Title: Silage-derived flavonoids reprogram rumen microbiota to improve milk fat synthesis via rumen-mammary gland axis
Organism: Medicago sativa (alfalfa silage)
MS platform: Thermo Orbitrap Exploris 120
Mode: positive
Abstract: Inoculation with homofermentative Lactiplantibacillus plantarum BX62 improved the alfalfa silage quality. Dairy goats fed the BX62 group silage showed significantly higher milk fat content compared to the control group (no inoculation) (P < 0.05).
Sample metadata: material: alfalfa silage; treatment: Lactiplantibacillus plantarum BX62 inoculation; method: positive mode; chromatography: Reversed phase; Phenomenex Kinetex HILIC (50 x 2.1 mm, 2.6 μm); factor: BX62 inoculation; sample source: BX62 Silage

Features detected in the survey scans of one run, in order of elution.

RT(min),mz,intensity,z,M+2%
5.20,133.8191,1.5e6,-,-
5.20,1029.7003,1.4e6,1,-
5.20,133.9427,1.4e6,-,-
5.21,749.5379,8.5e6,1,16
5.21,309.2782,4.2e6,-,-
5.21,727.5540,3.7e6,1,-
5.21,801.4203,2.0e6,-,-
5.21,337.3095,1.4e6,-,-
5.21,504.4264,1.4e6,-,-
5.21,772.6160,5.1e6,1,-
5.21,765.5094,1.5e6,-,-
5.21,143.9712,1.4e6,-,-
5.22,786.6283,1.3e6,-,-
5.23,728.5887,6.7e6,1,-
5.23,620.2999,4.7e6,-,-
5.23,643.2858,1.7e6,1,-
5.23,773.5212,1.8e6,1,-
5.23,726.5686,1.5e6,-,-
5.23,611.4632,1.5e6,1,-
5.23,721.4875,1.4e6,-,-
5.23,77.8403,1.4e6,-,-
5.24,683.5284,4.5e6,1,-
5.24,830.6196,1.3e6,-,-
5.24,607.3257,1.3e6,-,-
5.25,684.5625,6.6e6,1,13
5.25,415.3411,1.5e6,-,-
5.25,677.4620,1.3e6,1,-
5.25,661.4843,9.0e6,1,11
5.25,639.5020,7.0e6,1,9
5.25,270.2787,6.2e6,1,-
5.25,316.2838,2.4e6,-,-
5.25,783.4068,1.5e6,1,-
5.26,713.3302,2.5e6,1,-
5.26,566.4090,2.4e6,-,-
5.26,296.2369,2.4e6,-,-
5.26,411.3256,2.0e6,-,-
5.26,409.3823,1.7e6,-,-
5.26,682.5493,1.5e6,-,-
5.26,342.2993,1.5e6,-,-
5.26,494.3981,1.3e6,-,-
5.26,501.3946,1.3e6,-,-
5.26,591.4599,1.3e6,-,-
5.27,863.4933,8.6e6,1,17
5.27,732.5600,7.4e6,1,15
5.27,586.5187,5.9e6,1,-
5.27,334.3099,5.1e6,1,-
5.27,786.5933,2.1e6,1,-
5.27,691.3479,1.9e6,-,-
5.27,367.3197,1.3e6,-,-
5.27,733.3978,1.3e6,1,-
5.27,763.4029,1.3e6,1,-
5.27,595.4755,9.1e6,1,10
5.27,640.5350,7.0e6,1,11
5.27,296.2942,4.0e6,1,-
5.27,325.3094,4.0e6,-,-
5.27,775.4060,3.1e6,1,-
5.27,549.4076,2.5e6,-,-
5.27,426.2682,2.1e6,-,-
5.27,557.4548,1.4e6,1,-
5.27,638.5180,1.3e6,-,-
5.27,571.4903,1.2e6,-,-
5.28,742.5671,3.2e6,1,-
5.28,747.4086,2.6e6,1,-
5.29,349.2731,9.2e6,1,-
5.29,745.3951,3.6e6,1,-
5.29,747.5216,1.2e6,1,-
5.29,573.4314,8.4e6,1,6
5.29,380.3151,7.5e6,1,-
5.29,596.5090,6.9e6,-,-
5.29,351.3252,5.6e6,1,-
5.29,363.3252,4.4e6,1,-
5.29,533.4137,2.7e6,1,-
5.29,459.3617,1.4e6,1,-
5.29,594.4936,1.4e6,-,-
5.29,483.4043,1.3e6,-,-
5.29,489.3129,1.3e6,-,-
5.30,698.5403,4.4e6,1,-
5.30,387.3250,2.1e6,1,-
5.30,281.2469,1.6e6,-,-
5.30,703.4959,1.6e6,-,-
5.30,681.5132,1.4e6,1,-
5.30,363.2886,1.3e6,-,-
5.31,70.5920,2.5e6,-,-
5.31,550.4155,6.7e6,-,-
5.31,443.2940,3.6e6,1,-
5.32,529.4068,9.0e6,1,-
5.32,552.4816,8.9e6,1,8
5.32,507.4246,8.7e6,1,6
5.32,654.5143,5.9e6,1,-
5.32,659.4689,2.5e6,1,-
5.32,682.5469,2.1e6,1,-
5.32,637.4877,1.8e6,1,-
5.32,537.4106,1.4e6,-,-
5.32,761.4261,1.4e6,1,-
5.33,487.3768,2.1e6,1,-
5.33,550.4664,1.4e6,-,-
5.33,77.4827,3.9e6,-,-
5.33,785.4263,2.5e6,1,-
5.33,992.7447,1.5e6,1,-
5.34,709.3376,9.0e6,1,-
5.34,328.3205,7.5e6,1,-
5.35,585.4288,5.6e6,1,-
5.35,141.1020,5.4e6,-,-
5.35,801.4207,3.8e6,1,-
5.35,615.4429,3.0e6,1,-
5.35,638.5193,2.4e6,1,-
5.35,885.4793,2.1e6,1,-
5.35,609.2699,1.6e6,-,-
5.35,721.3952,1.6e6,1,-
5.35,506.4425,1.3e6,-,-
5.35,610.4882,7.8e6,1,-
5.35,609.4870,5.9e6,-,-
5.35,331.0806,5.0e6,1,-
5.35,413.3408,3.7e6,1,-
5.35,919.5574,2.5e6,1,-
5.35,863.4940,2.3e6,1,-
5.35,301.0701,2.2e6,-,-
5.35,447.3831,2.2e6,-,-
5.35,439.3569,1.9e6,-,-
5.35,521.4195,1.8e6,-,-
5.35,382.2945,1.7e6,-,-
5.35,379.3202,1.7e6,-,-
5.35,763.4040,1.7e6,1,-
5.35,423.3619,1.6e6,-,-
5.35,181.1219,1.4e6,-,-
5.35,354.3358,1.4e6,-,-
5.35,449.3619,1.3e6,-,-
5.35,797.4266,1.3e6,1,-
5.35,543.4415,1.3e6,-,-
5.35,717.3638,1.2e6,-,-
5.36,116.0703,7.9e6,-,-
5.36,584.4213,5.5e6,-,-
5.36,587.5006,5.4e6,1,-
5.36,512.5033,5.4e6,1,-
5.36,425.3411,5.4e6,1,-
5.36,735.4107,5.2e6,1,-
5.36,755.5207,4.8e6,1,-
5.36,595.4915,4.5e6,-,-
5.36,605.5130,3.6e6,1,-
5.36,682.2199,3.2e6,1,49
5.36,569.4915,3.0e6,1,-
5.36,356.3159,2.8e6,-,-
5.36,968.7661,2.7e6,1,-
5.36,497.4191,2.7e6,1,-
5.36,607.2549,2.4e6,1,-
5.36,593.4783,2.4e6,-,-
5.36,580.4724,2.3e6,1,-
5.36,714.6388,2.3e6,-,-
5.36,603.4978,2.3e6,1,-
5.36,540.5347,2.2e6,1,-
5.36,887.4933,2.1e6,1,-
5.36,305.2468,2.0e6,-,-
5.36,601.4817,1.9e6,1,-
5.36,948.7173,1.9e6,1,-
5.36,503.4092,1.9e6,-,-
5.36,404.3512,1.8e6,-,-
5.36,599.4087,1.8e6,-,-
5.36,631.3279,1.8e6,1,-
5.36,533.2539,1.7e6,1,-
5.36,577.4821,1.5e6,-,-
5.36,931.5195,1.5e6,1,-
5.36,130.0860,1.4e6,-,-
5.36,728.5217,1.3e6,-,-
5.36,681.2124,1.3e6,-,-
5.36,435.3466,1.3e6,-,-
5.36,555.4400,8.1e6,1,-
5.36,536.5033,6.7e6,1,-
5.36,565.5662,5.3e6,1,-
5.36,970.7818,5.1e6,1,40
5.36,293.2105,4.8e6,-,-
5.36,571.4384,4.7e6,1,-
5.36,307.2628,3.9e6,-,-
5.36,389.3412,3.8e6,-,-
5.36,405.3361,3.5e6,1,-
5.36,691.3483,3.4e6,1,-
5.36,354.2998,2.4e6,-,-
5.36,461.3620,2.4e6,-,-
5.36,782.5691,2.4e6,-,-
5.36,566.4107,2.3e6,-,-
5.36,618.5088,2.2e6,-,-
5.36,527.4457,2.1e6,1,-
5.36,571.5091,1.9e6,1,-
5.36,518.4922,1.7e6,-,-
5.36,475.3777,1.7e6,-,-
5.36,650.5711,1.6e6,-,-
5.36,381.3359,1.6e6,-,-
5.36,472.4144,1.5e6,-,-
5.36,619.3270,1.5e6,-,-
5.36,175.1477,1.3e6,-,-
5.36,582.4055,1.3e6,-,-
5.36,303.2318,1.2e6,-,-
5.37,597.5089,5.1e6,1,-
5.37,409.3460,4.6e6,1,-
5.37,325.3210,4.0e6,1,-
5.37,566.4604,3.8e6,1,-
5.37,436.3418,2.9e6,1,-
5.37,594.5094,2.8e6,-,-
5.37,509.4190,2.7e6,1,-
5.37,904.6924,2.6e6,1,-
5.37,994.7829,2.5e6,1,-
